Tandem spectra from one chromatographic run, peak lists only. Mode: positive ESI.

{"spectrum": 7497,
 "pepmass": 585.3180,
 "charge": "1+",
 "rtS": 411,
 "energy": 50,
 "mz": [118.112, 237.869, 324.379, 478.566, 585.326],
 "intensity": [360, 357, 399, 350, 1000]}

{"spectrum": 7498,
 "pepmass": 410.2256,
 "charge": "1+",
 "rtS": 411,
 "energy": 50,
 "mz": [62.062, 95.092, 134.170, 219.101, 337.780, 369.698],
 "intensity": [806, 778, 1000, 832, 913, 909]}

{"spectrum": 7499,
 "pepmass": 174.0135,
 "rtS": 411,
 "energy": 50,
 "mz": [79.099, 101.687, 110.319, 111.509],
 "intensity": [865, 959, 955, 1000]}

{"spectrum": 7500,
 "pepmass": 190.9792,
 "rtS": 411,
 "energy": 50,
 "mz": [88.242, 135.259, 136.229],
 "intensity": [711, 1000, 795]}

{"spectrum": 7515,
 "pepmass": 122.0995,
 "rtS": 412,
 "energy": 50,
 "mz": [58.064, 75.091, 76.094, 122.096],
 "intensity": [207, 1000, 511, 577]}

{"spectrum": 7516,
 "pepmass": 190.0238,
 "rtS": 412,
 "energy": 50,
 "mz": [105.873, 109.016, 165.163, 172.069, 184.835],
 "intensity": [992, 938, 1000, 874, 942]}

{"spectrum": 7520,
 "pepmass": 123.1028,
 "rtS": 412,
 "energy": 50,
 "mz": [59.068, 76.094, 123.103],
 "intensity": [150, 1000, 33]}

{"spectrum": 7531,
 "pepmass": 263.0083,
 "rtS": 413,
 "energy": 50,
 "mz": [57.580, 58.968, 61.273, 85.572, 110.180, 114.960, 194.729],
 "intensity": [911, 951, 926, 1000, 848, 811, 994]}

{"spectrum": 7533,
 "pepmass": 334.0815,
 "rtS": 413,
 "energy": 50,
 "mz": [99.214, 217.026],
 "intensity": [910, 1000]}

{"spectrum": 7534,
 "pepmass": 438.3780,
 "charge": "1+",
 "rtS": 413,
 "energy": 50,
 "mz": [52.031, 62.681, 89.059, 164.588, 190.289, 278.097],
 "intensity": [827, 809, 1000, 790, 833, 881]}

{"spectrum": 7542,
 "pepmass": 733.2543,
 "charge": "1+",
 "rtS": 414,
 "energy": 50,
 "mz": [483.121, 497.143, 498.148, 557.161, 616.175],
 "intensity": [217, 412, 572, 672, 1000]}

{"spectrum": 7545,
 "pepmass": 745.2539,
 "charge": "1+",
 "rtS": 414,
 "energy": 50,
 "mz": [336.051, 497.143, 498.147, 557.158, 616.175],
 "intensity": [101, 275, 556, 812, 1000]}

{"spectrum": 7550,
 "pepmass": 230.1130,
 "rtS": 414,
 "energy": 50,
 "mz": [58.065, 59.073, 60.081, 70.065, 71.069, 99.019, 100.857, 143.091, 171.040, 230.114],
 "intensity": [437, 589, 1000, 728, 512, 445, 389, 692, 560, 803]}

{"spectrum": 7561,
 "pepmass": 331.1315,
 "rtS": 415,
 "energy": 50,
 "mz": [61.926, 72.159, 81.140, 84.290, 95.186, 110.945, 156.867],
 "intensity": [922, 873, 899, 896, 1000, 963, 905]}

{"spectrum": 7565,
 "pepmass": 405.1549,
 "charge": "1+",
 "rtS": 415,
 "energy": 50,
 "mz": [53.045, 54.589, 57.453, 77.189, 140.347, 142.457, 149.709, 171.836, 199.311, 352.073],
 "intensity": [772, 864, 812, 978, 829, 909, 847, 1000, 996, 984]}

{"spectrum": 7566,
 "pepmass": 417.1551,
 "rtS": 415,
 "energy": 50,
 "mz": [58.001, 79.875, 188.071, 198.080, 210.084],
 "intensity": [798, 802, 742, 1000, 818]}

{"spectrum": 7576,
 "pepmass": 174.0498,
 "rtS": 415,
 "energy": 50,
 "mz": [75.367, 97.593, 114.092, 128.529, 174.050],
 "intensity": [211, 224, 620, 264, 1000]}

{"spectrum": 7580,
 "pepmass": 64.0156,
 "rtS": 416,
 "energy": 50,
 "mz": [42.388, 52.522],
 "intensity": [952, 1000]}

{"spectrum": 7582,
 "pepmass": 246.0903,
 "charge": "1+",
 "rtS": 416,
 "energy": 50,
 "mz": [91.007, 94.424],
 "intensity": [1000, 894]}

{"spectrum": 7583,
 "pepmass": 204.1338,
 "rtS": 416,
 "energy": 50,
 "mz": [80.049, 85.028, 100.076, 101.079, 158.080],
 "intensity": [372, 385, 815, 1000, 252]}

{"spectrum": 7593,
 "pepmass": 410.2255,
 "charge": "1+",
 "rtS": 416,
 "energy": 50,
 "mz": [270.743, 279.192, 319.694],
 "intensity": [783, 1000, 963]}

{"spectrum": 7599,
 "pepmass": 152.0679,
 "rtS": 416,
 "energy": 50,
 "mz": [44.558, 68.635, 74.782, 152.071],
 "intensity": [488, 514, 523, 1000]}

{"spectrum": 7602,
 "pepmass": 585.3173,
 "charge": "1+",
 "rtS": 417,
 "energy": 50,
 "mz": [362.281, 368.177, 470.514, 585.317],
 "intensity": [222, 196, 210, 1000]}

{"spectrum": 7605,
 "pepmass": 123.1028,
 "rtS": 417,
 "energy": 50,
 "mz": [59.068, 76.094, 123.103],
 "intensity": [139, 1000, 36]}

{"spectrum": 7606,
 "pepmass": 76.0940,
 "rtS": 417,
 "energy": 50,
 "mz": [41.439, 59.068, 76.094],
 "intensity": [34, 619, 1000]}

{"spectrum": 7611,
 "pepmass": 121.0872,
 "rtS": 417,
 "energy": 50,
 "mz": [74.078, 89.510, 121.087],
 "intensity": [1000, 36, 291]}

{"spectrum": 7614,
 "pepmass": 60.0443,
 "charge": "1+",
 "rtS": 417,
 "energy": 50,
 "mz": [42.034, 43.018, 60.044],
 "intensity": [17, 380, 1000]}

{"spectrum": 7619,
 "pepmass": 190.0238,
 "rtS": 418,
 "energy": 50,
 "mz": [44.861, 63.729, 102.637, 111.373, 131.516, 138.307, 183.571],
 "intensity": [895, 982, 937, 956, 974, 978, 1000]}

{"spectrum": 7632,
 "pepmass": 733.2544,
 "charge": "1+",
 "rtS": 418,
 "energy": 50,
 "mz": [85.939, 109.968, 557.164, 616.176],
 "intensity": [550, 490, 1000, 902]}

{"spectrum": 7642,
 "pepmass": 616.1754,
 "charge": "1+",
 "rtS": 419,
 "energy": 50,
 "mz": [467.099, 468.104, 481.108, 482.119, 483.127, 496.136, 497.142, 498.057, 498.150, 557.163, 616.176],
 "intensity": [25, 49, 29, 62, 148, 60, 536, 41, 845, 765, 1000]}

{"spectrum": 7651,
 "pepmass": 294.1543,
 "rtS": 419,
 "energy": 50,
 "mz": [68.193, 108.164, 133.340, 282.115],
 "intensity": [946, 938, 1000, 831]}

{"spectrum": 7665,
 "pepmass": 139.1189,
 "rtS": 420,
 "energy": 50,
 "mz": [58.085, 92.110, 98.096, 111.092, 121.040, 139.123],
 "intensity": [38, 235, 94, 93, 64, 1000]}

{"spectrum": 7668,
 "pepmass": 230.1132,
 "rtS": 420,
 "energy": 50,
 "mz": [60.081, 70.065, 70.073, 71.069, 118.910, 142.086, 143.090],
 "intensity": [791, 727, 326, 835, 365, 507, 1000]}

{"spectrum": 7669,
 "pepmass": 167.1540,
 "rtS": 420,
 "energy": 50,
 "mz": [84.960, 85.013, 126.218, 167.154],
 "intensity": [417, 214, 217, 1000]}

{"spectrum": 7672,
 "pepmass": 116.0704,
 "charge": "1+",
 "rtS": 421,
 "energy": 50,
 "mz": [70.065, 116.071],
 "intensity": [1000, 344]}

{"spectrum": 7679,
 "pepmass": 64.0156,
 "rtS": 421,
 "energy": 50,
 "mz": [40.689, 49.271, 61.280],
 "intensity": [1000, 847, 911]}

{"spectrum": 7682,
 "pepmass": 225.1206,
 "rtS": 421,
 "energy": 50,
 "mz": [71.092, 132.165, 143.858, 154.179, 225.124],
 "intensity": [751, 906, 804, 916, 1000]}

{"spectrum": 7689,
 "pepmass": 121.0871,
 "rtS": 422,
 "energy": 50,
 "mz": [74.078, 121.087],
 "intensity": [1000, 388]}

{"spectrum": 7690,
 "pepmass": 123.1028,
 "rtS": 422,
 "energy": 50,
 "mz": [59.068, 76.094, 80.049],
 "intensity": [171, 1000, 81]}

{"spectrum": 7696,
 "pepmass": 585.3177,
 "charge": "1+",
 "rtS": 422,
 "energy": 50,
 "mz": [153.818, 241.112, 319.799, 368.175, 385.202, 585.318],
 "intensity": [122, 160, 122, 208, 171, 1000]}

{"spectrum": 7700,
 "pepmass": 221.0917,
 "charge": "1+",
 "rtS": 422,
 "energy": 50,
 "mz": [51.970, 59.016, 130.065, 131.845, 132.045, 132.852, 157.076, 158.060, 169.022, 175.087, 178.918, 221.094],
 "intensity": [433, 446, 801, 507, 695, 451, 597, 1000, 414, 929, 460, 531]}

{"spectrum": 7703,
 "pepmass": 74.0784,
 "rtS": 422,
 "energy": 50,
 "mz": [46.065, 56.049],
 "intensity": [1000, 78]}

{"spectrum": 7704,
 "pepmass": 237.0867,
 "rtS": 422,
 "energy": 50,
 "mz": [146.060],
 "intensity": [1000]}

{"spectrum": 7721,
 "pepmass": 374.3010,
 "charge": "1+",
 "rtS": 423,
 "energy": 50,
 "mz": [60.935, 62.136, 63.041, 73.686, 134.924],
 "intensity": [827, 1000, 827, 915, 959]}

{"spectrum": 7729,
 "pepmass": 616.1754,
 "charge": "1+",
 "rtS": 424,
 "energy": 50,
 "mz": [107.911, 467.088, 468.104, 481.113, 482.116, 483.125, 485.142, 496.136, 497.142, 498.150, 557.163, 616.176],
 "intensity": [25, 34, 64, 41, 82, 133, 27, 49, 496, 817, 785, 1000]}

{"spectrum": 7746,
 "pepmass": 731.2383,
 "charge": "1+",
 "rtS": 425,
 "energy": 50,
 "mz": [104.029, 201.213, 425.154, 483.133, 496.154, 497.143, 498.154, 557.163, 616.179],
 "intensity": [94, 92, 108, 98, 99, 419, 530, 620, 1000]}

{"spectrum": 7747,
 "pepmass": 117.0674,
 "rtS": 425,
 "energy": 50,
 "mz": [70.065, 71.068],
 "intensity": [257, 1000]}

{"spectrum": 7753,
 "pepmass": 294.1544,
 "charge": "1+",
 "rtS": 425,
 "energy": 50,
 "mz": [55.511, 56.659, 84.668, 208.910],
 "intensity": [818, 718, 1000, 774]}

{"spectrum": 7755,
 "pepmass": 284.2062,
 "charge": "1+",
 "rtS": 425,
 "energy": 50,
 "mz": [50.582, 57.820, 87.854, 248.735],
 "intensity": [890, 936, 890, 1000]}

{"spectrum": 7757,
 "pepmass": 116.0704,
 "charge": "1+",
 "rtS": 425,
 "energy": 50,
 "mz": [70.065, 116.070],
 "intensity": [1000, 378]}

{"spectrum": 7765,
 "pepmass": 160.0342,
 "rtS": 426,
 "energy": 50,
 "mz": [58.065, 88.076, 160.034],
 "intensity": [291, 1000, 242]}

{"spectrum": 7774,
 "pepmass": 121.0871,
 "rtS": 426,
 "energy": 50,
 "mz": [74.079, 121.087],
 "intensity": [1000, 347]}

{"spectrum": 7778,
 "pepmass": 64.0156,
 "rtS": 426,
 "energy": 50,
 "mz": [63.010, 63.770],
 "intensity": [1000, 855]}

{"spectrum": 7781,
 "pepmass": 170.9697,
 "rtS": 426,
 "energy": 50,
 "mz": [46.065, 47.939, 55.054, 68.073, 72.044, 89.071, 169.021],
 "intensity": [978, 318, 582, 351, 1000, 716, 372]}

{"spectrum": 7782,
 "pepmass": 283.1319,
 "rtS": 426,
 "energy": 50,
 "mz": [69.483, 86.402, 89.060, 91.565, 136.625, 168.069, 223.285],
 "intensity": [373, 395, 504, 303, 329, 1000, 380]}

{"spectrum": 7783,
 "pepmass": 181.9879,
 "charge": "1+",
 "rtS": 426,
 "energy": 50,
 "mz": [41.823, 52.357, 52.467, 55.166, 70.578, 70.705, 85.052, 89.254, 139.123],
 "intensity": [747, 755, 864, 873, 792, 786, 840, 830, 1000]}

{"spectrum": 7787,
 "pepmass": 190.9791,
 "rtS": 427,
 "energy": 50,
 "mz": [52.520, 89.520, 143.059, 158.082, 160.277, 171.438, 171.984, 182.431],
 "intensity": [860, 998, 962, 940, 843, 837, 1000, 998]}

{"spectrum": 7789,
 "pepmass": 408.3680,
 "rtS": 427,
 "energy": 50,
 "mz": [95.902, 190.132, 216.547],
 "intensity": [1000, 778, 776]}

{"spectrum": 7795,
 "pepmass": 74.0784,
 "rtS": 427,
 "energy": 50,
 "mz": [46.065, 56.049, 57.070, 74.079],
 "intensity": [661, 75, 31, 1000]}

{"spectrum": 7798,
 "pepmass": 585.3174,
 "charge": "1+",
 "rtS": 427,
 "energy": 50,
 "mz": [67.018, 122.953, 262.831, 368.178, 385.201, 388.186, 388.256, 467.208, 585.319],
 "intensity": [128, 169, 141, 370, 143, 151, 144, 241, 1000]}

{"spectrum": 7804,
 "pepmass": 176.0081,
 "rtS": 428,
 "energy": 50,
 "mz": [41.531, 140.502],
 "intensity": [1000, 916]}

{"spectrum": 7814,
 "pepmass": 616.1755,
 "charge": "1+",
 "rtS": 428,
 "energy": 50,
 "mz": [138.099, 173.153, 380.899, 467.096, 468.103, 469.109, 481.123, 482.116, 483.125, 496.140, 497.142, 498.151, 557.163, 616.176],
 "intensity": [27, 28, 29, 50, 61, 31, 30, 102, 147, 40, 595, 842, 869, 1000]}

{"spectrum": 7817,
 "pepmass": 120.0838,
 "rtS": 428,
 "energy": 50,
 "mz": [42.913, 73.075, 74.078, 120.084],
 "intensity": [38, 1000, 994, 469]}

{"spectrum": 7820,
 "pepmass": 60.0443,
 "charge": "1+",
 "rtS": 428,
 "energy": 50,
 "mz": [42.034, 43.018, 53.672, 60.044],
 "intensity": [15, 325, 10, 1000]}

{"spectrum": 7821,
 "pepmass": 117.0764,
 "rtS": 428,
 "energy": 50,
 "mz": [70.065, 71.068, 117.074],
 "intensity": [298, 1000, 368]}

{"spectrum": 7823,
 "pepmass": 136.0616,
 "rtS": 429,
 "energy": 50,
 "mz": [45.340, 136.062],
 "intensity": [72, 1000]}

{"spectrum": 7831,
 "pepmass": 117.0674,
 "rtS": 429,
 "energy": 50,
 "mz": [70.065, 71.068],
 "intensity": [277, 1000]}

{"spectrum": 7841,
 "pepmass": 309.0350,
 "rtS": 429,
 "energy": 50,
 "mz": [58.654, 59.049, 65.055, 109.471, 119.758, 139.465, 224.703],
 "intensity": [719, 1000, 843, 771, 801, 725, 684]}

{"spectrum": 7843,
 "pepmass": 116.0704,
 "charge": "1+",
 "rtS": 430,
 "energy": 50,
 "mz": [70.065, 116.070],
 "intensity": [1000, 370]}

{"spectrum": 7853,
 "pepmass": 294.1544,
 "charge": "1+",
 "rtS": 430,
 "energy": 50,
 "mz": [56.742, 85.284, 115.515, 214.707, 286.548],
 "intensity": [902, 831, 959, 883, 1000]}

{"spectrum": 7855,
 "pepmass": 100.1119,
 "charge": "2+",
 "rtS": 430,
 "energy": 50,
 "mz": [49.920, 51.618, 52.489, 55.054, 56.895, 64.660, 72.081, 73.514, 83.085, 100.112, 140.072],
 "intensity": [100, 109, 109, 250, 104, 94, 139, 98, 121, 1000, 101]}

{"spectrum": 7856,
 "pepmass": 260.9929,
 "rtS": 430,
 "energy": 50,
 "mz": [50.061, 53.958, 70.065, 143.004, 200.102, 258.936],
 "intensity": [674, 639, 1000, 817, 651, 726]}

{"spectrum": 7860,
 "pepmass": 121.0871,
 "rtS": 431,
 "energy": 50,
 "mz": [74.078, 121.087],
 "intensity": [1000, 340]}

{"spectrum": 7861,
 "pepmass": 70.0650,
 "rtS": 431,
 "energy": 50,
 "mz": [68.049, 70.065],
 "intensity": [5, 1000]}

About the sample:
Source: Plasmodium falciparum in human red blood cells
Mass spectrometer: Thermo Orbitrap Exploris 240
Health: infected
Treatment: vehicle (DMSO)
Material: red blood cells
Strain: PfD7-GFP
Time: 8 h
Run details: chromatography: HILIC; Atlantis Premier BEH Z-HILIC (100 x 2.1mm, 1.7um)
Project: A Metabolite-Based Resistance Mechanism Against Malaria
